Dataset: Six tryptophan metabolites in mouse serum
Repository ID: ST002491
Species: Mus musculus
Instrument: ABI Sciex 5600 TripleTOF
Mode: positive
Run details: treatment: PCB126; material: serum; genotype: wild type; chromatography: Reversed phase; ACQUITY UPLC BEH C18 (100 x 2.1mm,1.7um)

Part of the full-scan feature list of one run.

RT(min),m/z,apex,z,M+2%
7.53,198.034,4.3e2,-,-
7.53,53.015,4.2e2,-,-
7.53,295.153,3.0e2,-,-
7.53,528.375,2.6e2,-,-
7.53,920.541,2.3e2,-,-
7.53,293.137,2.2e2,-,-
7.53,991.078,1.8e2,-,-
7.53,760.945,1.7e2,-,-
7.53,663.428,1.6e2,-,-
7.53,976.075,1.3e2,-,-
7.56,373.220,1.5e3,-,-
7.56,601.264,1.2e3,-,-
7.56,483.355,8.3e2,-,-
7.56,253.107,7.2e2,-,-
7.56,371.103,5.9e2,-,-
7.56,761.450,5.9e2,-,-
7.56,279.178,5.5e2,-,-
7.56,289.058,5.4e2,-,-
7.56,591.373,5.2e2,-,-
7.56,921.043,5.0e2,-,-
7.56,316.180,4.6e2,-,-
7.56,825.481,4.1e2,-,-
7.56,268.086,4.1e2,-,-
7.56,172.977,3.0e2,-,-
7.56,116.071,2.0e2,-,-
7.60,311.147,1.6e3,-,-
7.60,474.157,1.1e3,-,-
7.60,157.085,8.5e2,-,-
7.60,816.482,4.7e2,2,-
7.60,281.137,2.9e2,-,-
7.60,258.139,2.8e2,-,-
7.60,200.097,2.4e2,-,-
7.60,345.188,2.4e2,-,-
7.60,886.517,2.2e2,-,-
7.60,327.141,2.1e2,-,-
7.64,155.106,5.1e2,-,-
7.64,189.089,4.9e2,-,-
7.64,109.101,4.0e2,-,-
7.64,600.436,3.2e2,-,-
7.64,396.260,2.4e2,-,-
